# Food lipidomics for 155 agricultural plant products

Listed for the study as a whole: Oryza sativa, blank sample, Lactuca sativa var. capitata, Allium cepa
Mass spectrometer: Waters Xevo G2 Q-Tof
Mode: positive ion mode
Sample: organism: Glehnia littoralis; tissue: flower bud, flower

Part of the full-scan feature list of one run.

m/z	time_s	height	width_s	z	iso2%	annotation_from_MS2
687.492	240	1.7e4	9	1	-
1522.077	240	1.6e4	6	-	-
702.503	240	1.2e4	8	1	-
749.527	240	1.1e4	9	-	-
1524.092	240	6.9e3	6	-	-
1481.038	240	5.9e3	8	-	-
840.612	240	5.2e3	22	1	-
1531.088	240	4.0e3	6	1	35
1444.044	240	3.3e3	8	-	-
741.522	242	7.8e4	9	-	-
575.500	242	2.4e4	13	1	-
766.555	242	1.9e4	10	1	-
782.473	242	1.3e4	11	-	-
880.589	242	8.3e3	9	-	-
603.532	242	5.7e3	15	-	-
946.635	242	2.1e3	9	-	-
488.445	244	1.3e5	7	-	-
935.646	244	3.6e4	7	-	-
730.536	244	2.0e4	9	1	-
732.549	244	1.1e4	7	-	-
1495.065	244	8.2e3	7	1	-
601.517	244	5.1e3	26	-	-
808.588	247	4.8e3	13	-	-
770.570	249	1.9e4	11	1	-
1540.137	249	1.1e4	6	1	-
1445.049	249	2.3e3	15	-	-
758.568	251	1.9e6	8	1	12	PC 34:2, C42H80NO8P [M+H]+
1516.135	251	9.2e4	8	1	-
1474.089	251	5.8e4	6	-	-
1433.046	251	2.9e4	6	-	-
960.663	251	1.6e4	11	1	18
816.620	251	4.8e3	15	1	-
1498.087	251	3.3e3	8	-	-
720.543	251	3.3e3	8	-	-
759.860	251	3.1e3	8	-	-
758.790	251	3.1e3	10	-	-
716.521	253	4.1e5	6	1	12	PE 34:2, C39H74NO8P [M+H]+
796.591	253	7.6e4	8	1	15
1542.153	253	2.4e4	10	1	43
1501.100	253	1.3e4	22	1	15
617.512	253	9.2e3	10	-	-
599.503	253	2.1e3	17	-	-
746.567	255	1.5e4	13	1	-
1500.101	255	1.3e4	8	1	45
1568.164	255	9.3e3	13	1	40
1447.081	255	4.4e3	11	1	62
1458.061	255	4.1e3	11	-	-
784.584	257	5.9e5	11	1	14
742.537	257	6.2e4	9	1	-	PE 36:3, C41H76NO8P [M+H]+
706.538	257	1.6e4	11	1	-
577.515	257	1.1e4	9	1	-
630.511	257	1.0e4	9	1	-
1473.100	257	5.6e3	9	-	-
1526.123	257	3.5e3	13	1	53
842.637	257	3.5e3	11	1	-
689.511	257	2.8e3	15	-	-
690.507	259	1.2e4	39	1	-
715.513	259	8.5e3	13	-	-
697.478	259	2.8e3	21	1	-
785.476	259	2.0e3	15	-	-
810.600	262	3.8e4	11	1	14	PC 38:4, C46H84NO8P [M+H]+
732.553	262	1.7e4	9	1	-
430.379	262	1.5e4	13	-	-
769.561	262	1.4e4	11	-	-
429.372	262	9.3e3	9	-	-
604.535	262	2.2e3	15	-	-
772.585	264	1.1e5	9	1	-	C43H82NO8P [M+H]+
734.568	264	2.5e4	9	1	-
730.538	264	1.2e4	9	-	-
733.552	264	5.0e3	34	-	-
962.678	266	1.8e4	8	1	15
760.583	268	6.1e5	11	1	13	PC 34:1, C42H82NO8P [M+H]+
718.537	268	5.8e4	10	-	-	PE 34:1, C39H76NO8P [M+H]+
798.602	268	3.7e4	10	1	14
907.520	268	2.9e4	6	1	43
720.542	268	6.1e3	8	-	-
1478.123	268	4.6e3	8	-	-
818.638	268	4.1e3	15	1	-
619.528	268	2.2e3	21	-	-
1520.167	270	7.0e3	15	1	47
516.477	272	8.5e4	7	1	-
816.576	272	4.9e3	10	-	-
632.524	275	4.5e4	8	1	9	DG 36:5, C39H66O5 [M+NH4]+
1546.179	275	4.6e3	10	1	-
786.598	277	4.8e5	13	1	15	PC 36:2, C44H84NO8P [M+H]+
744.551	277	4.4e4	8	1	-
1572.196	277	5.8e3	8	-	-
844.651	277	4.4e3	11	1	-
1574.197	277	4.1e3	8	-	-
812.615	280	1.2e4	11	1	-	PC 38:3, C46H86NO8P [M+H]+
537.536	280	9.3e3	5	-	-
770.568	280	7.9e3	7	1	-
654.572	280	1.9e3	14	1	-
774.601	282	2.6e4	11	-	-
776.603	282	2.8e3	13	-	-
530.490	284	7.6e3	6	-	-
907.520	284	6.8e3	6	1	40
830.586	284	2.8e3	7	1	-
608.523	288	4.0e4	7	1	8
816.652	288	1.5e4	6	-	-
800.617	288	1.3e4	16	1	17
429.371	288	6.6e3	9	1	-
591.495	288	6.0e3	7	1	-
634.538	290	3.3e5	10	1	11
617.512	290	3.3e4	12	1	-
337.272	290	1.2e4	8	-	-
676.580	290	1.0e4	8	1	-
596.524	290	9.2e3	10	-	-
675.566	290	8.0e3	10	-	-
662.566	290	5.0e3	10	-	-
573.477	290	2.3e3	10	-	-
723.413	290	2.2e3	6	-	-
639.494	292	7.8e3	8	-	-
648.554	292	4.9e3	10	1	38
599.501	294	2.4e4	8	1	-
763.601	294	2.7e3	21	-	-
746.560	294	2.7e3	10	-	-
788.612	298	6.0e4	14	1	14	PC 36:1, C44H86NO8P [M+H]+
844.603	298	1.6e4	14	1	-	PS 40:2, C46H86NO10P [M+H]+
555.484	298	3.4e3	8	-	-
544.506	300	9.4e4	8	1	-
602.560	300	1.0e4	8	-	-
610.538	304	5.6e5	8	1	10	DG 34:2, C37H68O5 [M+NH4]+
313.273	304	5.6e4	8	-	-
337.272	304	3.4e4	19	1	-
593.512	304	2.5e4	6	1	-
615.494	304	1.6e4	6	-	-
772.582	304	1.3e4	8	1	-
652.579	304	9.8e3	10	1	-
651.566	304	8.8e3	16	-	-
830.668	304	7.5e3	6	-	-
263.236	304	7.4e3	6	-	-
631.469	304	3.9e3	8	-	-
680.582	304	2.2e3	10	-	-
575.501	308	5.6e4	10	1	8
692.519	308	2.3e3	95	-	-
814.629	310	1.6e4	13	1	18	PC 38:2, C46H88NO8P [M+H]+
641.509	310	7.8e3	13	-	-
678.595	310	6.9e3	15	1	-
677.582	310	5.4e3	15	-	-
636.553	312	3.1e5	13	1	11	DG 36:3, C39H70O5 [M+NH4]+
619.527	312	2.0e4	11	1	11
339.287	312	1.2e4	15	-	-
655.601	312	5.2e3	13	-	-
893.539	314	1.7e5	9	1	41
892.532	314	1.8e4	13	-	-
871.571	314	8.1e3	11	-	-
664.584	314	5.1e3	13	1	-
858.615	314	4.3e3	9	1	16
601.517	316	4.9e4	11	1	-
844.684	316	2.1e4	7	-	-	C48H93NO10 [M+H]+
662.569	316	1.1e4	9	-	-
625.557	319	8.0e3	11	-	-
650.569	321	6.8e3	14	1	-
527.464	321	4.5e3	7	-	-
624.555	322	9.0e3	10	-	-	DG 35:2, C38H70O5 [M+NH4]+
656.617	323	6.2e3	4	-	-
612.554	324	1.4e5	8	1	10	DG 34:1, C37H70O5 [M+NH4]+
595.528	324	1.5e4	8	1	-
654.597	324	5.9e3	7	-	-
617.510	324	5.5e3	8	1	-
828.686	324	5.3e3	6	-	-
626.571	324	4.4e3	11	1	-
653.582	324	3.3e3	13	-	-
633.483	324	2.0e3	8	-	-
313.273	326	1.6e4	10	1	-
577.517	327	1.9e4	12	1	8	C37H69O4+
668.615	327	9.4e3	10	1	-
872.637	327	5.0e3	15	1	-
828.642	327	3.8e3	18	1	22
572.539	330	3.2e4	8	-	-
1002.751	330	3.7e3	7	-	-
524.445	332	1.1e4	6	-	-
533.454	334	4.4e4	6	1	-
800.612	334	2.5e4	8	1	23	PE 40:2, C45H86NO8P [M+H]+
893.539	334	2.3e4	8	1	42
871.572	334	7.4e3	8	-	-
892.533	334	5.9e3	12	-	-
638.478	334	3.8e3	13	-	-
708.613	334	2.7e3	17	-	-
638.570	336	6.1e5	13	1	12	DG 36:2, C39H72O5 [M+NH4]+
621.544	336	3.0e4	13	1	9	C39H72O5 [M+H]+
680.610	336	1.3e4	13	1	-
666.599	336	6.8e3	13	1	-
652.586	336	6.4e3	13	1	-
339.289	338	1.6e5	11	1	-
603.533	338	5.1e4	13	1	10
1264.061	338	1.3e4	11	1	33
1259.109	338	1.1e4	11	1	42
679.594	338	1.1e4	13	-	-
643.525	338	9.9e3	15	1	9
664.587	338	7.6e3	9	-	-
638.639	338	6.0e3	8	-	-
670.633	338	5.2e3	6	-	-
659.493	338	4.4e3	19	-	-
729.438	338	2.6e3	8	-	-
854.683	340	1.1e4	9	1	-
682.632	342	3.1e4	8	1	-	C42H83NO5 [M+H]+
978.751	342	6.1e3	9	-	-
770.636	342	3.1e3	16	-	-
